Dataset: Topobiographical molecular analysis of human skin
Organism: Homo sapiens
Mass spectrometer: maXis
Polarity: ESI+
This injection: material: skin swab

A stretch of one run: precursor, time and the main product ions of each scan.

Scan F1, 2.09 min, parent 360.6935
163.075 -> 999;
105.034 -> 296;
164.078 -> 251;
106.038 -> 100;
358.200 -> 95;
297.194 -> 79;
183.068 -> 77;
351.696 -> 77;
167.072 -> 71;
231.112 -> 71;
343.153 -> 71;
337.210 -> 69;
184.097 -> 66;
263.161 -> 66;
356.185 -> 66;
204.081 -> 63;
209.033 -> 63;
256.132 -> 63;
319.083 -> 63;
356.696 -> 63;
115.005 -> 58;
129.103 -> 55

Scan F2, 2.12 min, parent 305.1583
305.157 -> 999;
137.061 -> 388;
205.098 -> 79;
113.060 -> 58;
285.279 -> 58;
169.067 -> 48;
179.076 -> 48;
129.054 -> 46;
129.106 -> 46;
186.125 -> 46;
187.141 -> 44;
213.091 -> 44;
259.125 -> 42;
291.077 -> 42;
299.089 -> 42;
116.999 -> 40;
171.100 -> 40;
199.098 -> 40;
233.068 -> 40;
235.134 -> 40;
242.084 -> 40;
246.060 -> 40

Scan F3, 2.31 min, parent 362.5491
163.075 -> 999;
105.033 -> 617;
164.079 -> 464;
360.213 -> 186;
139.054 -> 180;
343.150 -> 175;
339.679 -> 164;
106.038 -> 142;
188.886 -> 136;
165.079 -> 131;
328.158 -> 131;
155.110 -> 126;
161.092 -> 126;
223.073 -> 126;
328.288 -> 120;
332.056 -> 120;
208.154 -> 104;
221.070 -> 104;
250.087 -> 104;
341.176 -> 104;
347.218 -> 104;
229.120 -> 98

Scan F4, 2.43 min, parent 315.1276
149.060 -> 999;
150.062 -> 237;
105.035 -> 169;
273.038 -> 117;
240.244 -> 82;
218.068 -> 73;
219.895 -> 73;
297.189 -> 73;
212.102 -> 70;
289.079 -> 70;
151.066 -> 67;
156.077 -> 67;
123.115 -> 64;
179.102 -> 64;
210.075 -> 64;
288.214 -> 64;
153.088 -> 61;
304.120 -> 61;
313.207 -> 58;
177.099 -> 55;
301.161 -> 53

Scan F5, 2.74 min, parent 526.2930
526.293 -> 999;
365.140 -> 468;
267.156 -> 237;
366.132 -> 196;
133.064 -> 156;
237.093 -> 150;
507.514 -> 150;
162.070 -> 139;
285.178 -> 139;
96.040 -> 133;
181.082 -> 133;
239.096 -> 133;
501.111 -> 133;
120.088 -> 127;
287.152 -> 127;
432.238 -> 127;
513.628 -> 121;
287.128 -> 116;
371.230 -> 116;
469.086 -> 116;
493.145 -> 116;
523.580 -> 116

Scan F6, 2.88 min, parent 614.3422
614.345 -> 999;
316.172 -> 307;
453.657 -> 295;
183.167 -> 284;
226.110 -> 284;
138.066 -> 272;
265.984 -> 272;
295.155 -> 272;
299.929 -> 272;
462.491 -> 272;
489.311 -> 272;
553.106 -> 272;
611.654 -> 272;
337.103 -> 261;
159.087 -> 250;
166.089 -> 250;
219.129 -> 250;
307.141 -> 250;
143.118 -> 239;
309.113 -> 239;
338.193 -> 239;
355.247 -> 239

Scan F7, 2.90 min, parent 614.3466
614.345 -> 999;
365.138 -> 82;
611.395 -> 67;
199.093 -> 65;
612.214 -> 65;
240.139 -> 56;
345.183 -> 56;
365.069 -> 56;
216.100 -> 50;
487.088 -> 50;
181.050 -> 48;
227.106 -> 48;
344.116 -> 48;
449.082 -> 48;
512.236 -> 48;
512.659 -> 48;
519.230 -> 48;
532.544 -> 48;
612.478 -> 48;
612.638 -> 48;
213.088 -> 45;
228.105 -> 45

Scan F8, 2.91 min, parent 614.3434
614.341 -> 999;
337.101 -> 269;
181.048 -> 214;
201.053 -> 207;
361.141 -> 207;
136.081 -> 186;
391.158 -> 186;
551.821 -> 186;
252.145 -> 179;
410.120 -> 179;
265.080 -> 172;
107.087 -> 165;
367.154 -> 165;
524.832 -> 165;
223.059 -> 159;
187.076 -> 152;
267.120 -> 152;
291.987 -> 152;
326.195 -> 152;
359.171 -> 152;
375.680 -> 152;
396.247 -> 152

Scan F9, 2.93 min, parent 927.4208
923.017 -> 999;
924.019 -> 557;
927.411 -> 543;
925.019 -> 128;
436.178 -> 83;
627.788 -> 74;
802.333 -> 72;
603.193 -> 70;
253.121 -> 67;
629.315 -> 65;
395.235 -> 61;
549.158 -> 61;
738.097 -> 61;
922.001 -> 61;
419.226 -> 58;
515.978 -> 58;
619.186 -> 58;
690.805 -> 58;
711.712 -> 58;
235.104 -> 56;
861.513 -> 56;
395.203 -> 54

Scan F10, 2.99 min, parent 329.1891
149.060 -> 999;
310.089 -> 174;
311.129 -> 153;
315.124 -> 142;
294.868 -> 138;
105.034 -> 134;
237.096 -> 127;
211.070 -> 120;
212.987 -> 113;
241.089 -> 105;
178.114 -> 102;
286.281 -> 98;
177.128 -> 94;
153.997 -> 91;
280.143 -> 91;
294.131 -> 91;
211.128 -> 87;
225.106 -> 87;
247.022 -> 87;
247.172 -> 87;
306.096 -> 87;
209.093 -> 84

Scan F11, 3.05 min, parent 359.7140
163.076 -> 999;
351.201 -> 434;
340.209 -> 236;
105.031 -> 187;
351.702 -> 163;
133.086 -> 147;
349.224 -> 119;
254.143 -> 111;
343.154 -> 103;
164.078 -> 95;
349.717 -> 92;
177.108 -> 90;
227.178 -> 79;
175.097 -> 73;
193.018 -> 73;
221.150 -> 71;
329.677 -> 71;
210.049 -> 68;
231.136 -> 68;
243.150 -> 65;
296.181 -> 65;
341.212 -> 65

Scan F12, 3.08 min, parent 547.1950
337.103 -> 999;
338.109 -> 352;
233.079 -> 257;
185.078 -> 130;
181.047 -> 122;
153.059 -> 87;
508.984 -> 81;
527.489 -> 68;
336.196 -> 58;
356.118 -> 58;
488.555 -> 54;
526.993 -> 54;
115.958 -> 50;
210.969 -> 50;
543.511 -> 50;
139.075 -> 48;
443.178 -> 48;
445.193 -> 48;
491.292 -> 48;
199.058 -> 46;
334.165 -> 46;
335.183 -> 46

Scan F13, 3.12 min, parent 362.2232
163.074 -> 999;
326.232 -> 498;
105.035 -> 332;
164.076 -> 200;
343.160 -> 176;
307.182 -> 142;
221.137 -> 118;
265.138 -> 100;
344.250 -> 86;
321.875 -> 83;
167.064 -> 80;
172.126 -> 80;
199.098 -> 80;
213.094 -> 80;
233.078 -> 80;
309.043 -> 80;
133.112 -> 76;
137.059 -> 76;
248.150 -> 76;
362.221 -> 76;
241.083 -> 73;
243.128 -> 73

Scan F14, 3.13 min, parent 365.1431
251.198 -> 999;
262.110 -> 648;
133.115 -> 621;
201.092 -> 621;
171.084 -> 594;
268.060 -> 594;
355.034 -> 594;
111.991 -> 567;
273.093 -> 567;
305.133 -> 567;
216.152 -> 540;
261.149 -> 540;
272.033 -> 540;
327.229 -> 540;
161.135 -> 513;
309.224 -> 513;
328.241 -> 513;
363.236 -> 513;
309.160 -> 486;
326.234 -> 486;
243.107 -> 459

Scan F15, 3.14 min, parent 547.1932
337.105 -> 999;
338.109 -> 317;
233.077 -> 195;
181.048 -> 142;
199.065 -> 60;
234.082 -> 60;
527.499 -> 56;
343.101 -> 53;
434.220 -> 53;
523.985 -> 49;
526.504 -> 47;
212.071 -> 44;
209.038 -> 42;
278.213 -> 42;
150.981 -> 40;
329.142 -> 40;
203.136 -> 39;
229.154 -> 39;
273.074 -> 39;
236.958 -> 37;
243.087 -> 37;
244.923 -> 37

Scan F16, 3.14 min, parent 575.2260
365.135 -> 999;
366.140 -> 319;
233.076 -> 164;
367.207 -> 95;
143.116 -> 61;
367.148 -> 57;
381.041 -> 52;
541.515 -> 50;
383.076 -> 46;
165.111 -> 41;
242.161 -> 41;
247.012 -> 41;
249.090 -> 41;
136.078 -> 39;
191.037 -> 39;
284.151 -> 39;
337.116 -> 39;
206.999 -> 37;
209.081 -> 37;
215.022 -> 37;
239.077 -> 37;
247.087 -> 37

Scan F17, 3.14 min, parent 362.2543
163.076 -> 999;
105.033 -> 691;
165.086 -> 239;
326.232 -> 207;
164.077 -> 197;
308.220 -> 165;
251.197 -> 154;
266.104 -> 149;
177.059 -> 144;
230.068 -> 138;
233.187 -> 138;
328.162 -> 138;
327.206 -> 133;
219.053 -> 128;
326.015 -> 128;
344.146 -> 128;
135.113 -> 122;
189.110 -> 122;
291.191 -> 122;
187.073 -> 117;
99.046 -> 112;
147.082 -> 112

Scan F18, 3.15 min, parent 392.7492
384.238 -> 999;
392.750 -> 346;
384.735 -> 305;
133.086 -> 267;
177.111 -> 210;
243.151 -> 210;
261.159 -> 192;
265.163 -> 189;
232.136 -> 179;
391.207 -> 170;
210.116 -> 154;
155.099 -> 145;
354.221 -> 141;
221.138 -> 135;
385.232 -> 129;
233.074 -> 122;
233.164 -> 110;
318.207 -> 97;
373.227 -> 97;
203.034 -> 91;
330.190 -> 91;
124.079 -> 79

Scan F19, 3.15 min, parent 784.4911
784.490 -> 999;
133.089 -> 166;
485.172 -> 102;
767.467 -> 93;
653.016 -> 86;
592.089 -> 83;
312.196 -> 80;
187.141 -> 77;
265.061 -> 77;
323.135 -> 77;
331.126 -> 77;
386.051 -> 77;
424.133 -> 77;
448.766 -> 77;
522.207 -> 77;
129.065 -> 73;
294.155 -> 73;
323.089 -> 73;
664.979 -> 73;
345.068 -> 70;
396.164 -> 70;
439.268 -> 70

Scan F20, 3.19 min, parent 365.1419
137.060 -> 999;
133.062 -> 671;
167.072 -> 468;
175.110 -> 406;
107.051 -> 390;
326.242 -> 390;
115.054 -> 375;
92.865 -> 359;
162.062 -> 359;
203.017 -> 359;
267.052 -> 359;
309.226 -> 359;
314.177 -> 359;
176.148 -> 343;
120.088 -> 328;
166.094 -> 328;
202.077 -> 328;
211.093 -> 328;
251.192 -> 328;
363.244 -> 328;
199.135 -> 312;
205.128 -> 312

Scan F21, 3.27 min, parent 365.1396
365.135 -> 999;
363.181 -> 46;
247.078 -> 32;
113.060 -> 30;
195.046 -> 28;
163.075 -> 27;
230.052 -> 27;
273.034 -> 27;
181.064 -> 26;
270.138 -> 26;
196.105 -> 25;
243.104 -> 25;
245.156 -> 25;
341.146 -> 25;
222.130 -> 23;
148.077 -> 22;
253.064 -> 22;
291.199 -> 22;
301.149 -> 22;
319.180 -> 22;
349.151 -> 22;
105.031 -> 21

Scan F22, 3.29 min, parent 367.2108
365.135 -> 999;
251.125 -> 123;
367.210 -> 108;
365.192 -> 103;
211.064 -> 74;
175.131 -> 39;
196.111 -> 39;
308.159 -> 39;
267.046 -> 38;
95.051 -> 35;
133.085 -> 35;
251.094 -> 35;
271.113 -> 35;
337.104 -> 35;
346.159 -> 35;
343.073 -> 33;
151.041 -> 32;
248.085 -> 32;
287.118 -> 32;
315.154 -> 32;
331.187 -> 32;
229.076 -> 30

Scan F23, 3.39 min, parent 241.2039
241.204 -> 999;
163.074 -> 63;
208.098 -> 51;
239.126 -> 42;
220.092 -> 37;
109.062 -> 36;
140.140 -> 31;
147.118 -> 31;
217.141 -> 29;
165.095 -> 28;
223.117 -> 28;
149.061 -> 27;
203.065 -> 27;
226.044 -> 27;
210.026 -> 26;
105.031 -> 25;
107.084 -> 25;
137.031 -> 25;
139.073 -> 25;
209.116 -> 25;
221.112 -> 25;
225.112 -> 25

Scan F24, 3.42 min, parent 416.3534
416.353 -> 999;
260.187 -> 138;
111.008 -> 123;
254.119 -> 115;
176.153 -> 100;
248.872 -> 100;
181.050 -> 96;
265.142 -> 96;
215.023 -> 92;
228.132 -> 92;
253.159 -> 92;
300.211 -> 92;
110.994 -> 88;
165.086 -> 85;
235.104 -> 85;
303.209 -> 85;
339.089 -> 85;
128.062 -> 81;
163.112 -> 81;
179.001 -> 81;
197.134 -> 81;
254.198 -> 81

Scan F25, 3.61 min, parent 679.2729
365.137 -> 999;
337.104 -> 423;
366.142 -> 157;
338.107 -> 109;
646.847 -> 109;
339.137 -> 106;
440.232 -> 106;
316.207 -> 102;
449.676 -> 102;
235.140 -> 98;
204.917 -> 95;
551.242 -> 95;
105.069 -> 91;
221.103 -> 91;
254.134 -> 91;
255.112 -> 87;
445.072 -> 87;
522.161 -> 87;
547.793 -> 87;
571.017 -> 87;
630.722 -> 87;
261.109 -> 84

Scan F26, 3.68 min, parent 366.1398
366.141 -> 999;
195.098 -> 175;
136.086 -> 122;
99.048 -> 102;
144.079 -> 98;
175.128 -> 98;
323.221 -> 98;
205.085 -> 93;
211.151 -> 93;
247.086 -> 93;
266.059 -> 93;
267.153 -> 93;
329.142 -> 93;
212.027 -> 89;
215.087 -> 89;
247.009 -> 89;
284.118 -> 89;
134.096 -> 85;
151.117 -> 85;
215.128 -> 85;
280.110 -> 85;
303.230 -> 85

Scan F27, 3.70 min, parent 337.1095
337.105 -> 999;
335.181 -> 117;
127.152 -> 40;
127.112 -> 36;
241.129 -> 35;
302.676 -> 35;
79.975 -> 33;
291.158 -> 33;
259.113 -> 29;
273.097 -> 29;
103.061 -> 28;
147.080 -> 28;
156.077 -> 28;
181.010 -> 28;
281.186 -> 28;
307.106 -> 28;
120.085 -> 27;
121.033 -> 27;
241.101 -> 27;
270.099 -> 27;
229.130 -> 25;
231.139 -> 25

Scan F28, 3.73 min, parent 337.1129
335.182 -> 999;
266.880 -> 407;
335.228 -> 381;
264.055 -> 355;
212.134 -> 329;
120.077 -> 316;
183.103 -> 316;
292.072 -> 316;
101.950 -> 302;
114.098 -> 302;
164.917 -> 289;
228.141 -> 289;
266.227 -> 289;
272.151 -> 289;
225.100 -> 276;
185.023 -> 263;
317.208 -> 263;
319.219 -> 263;
123.080 -> 250;
183.022 -> 250;
235.085 -> 250;
304.238 -> 250

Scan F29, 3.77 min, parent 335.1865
335.183 -> 999;
149.058 -> 872;
150.063 -> 591;
293.163 -> 478;
272.163 -> 464;
333.140 -> 408;
155.117 -> 366;
105.030 -> 352;
102.101 -> 338;
111.115 -> 324;
149.129 -> 324;
161.094 -> 310;
166.089 -> 310;
121.070 -> 295;
173.137 -> 295;
320.282 -> 295;
121.085 -> 281;
137.059 -> 281;
209.113 -> 281;
258.160 -> 281;
277.153 -> 281;
311.164 -> 281

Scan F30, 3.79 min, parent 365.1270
363.216 -> 999;
125.100 -> 333;
287.165 -> 333;
326.672 -> 333;
220.099 -> 308;
209.159 -> 296;
243.109 -> 296;
105.035 -> 284;
329.254 -> 284;
211.053 -> 271;
267.163 -> 271;
355.154 -> 271;
363.177 -> 271;
207.065 -> 259;
291.104 -> 259;
227.100 -> 247;
292.197 -> 247;
304.158 -> 247;
322.114 -> 247;
209.122 -> 234;
173.023 -> 222
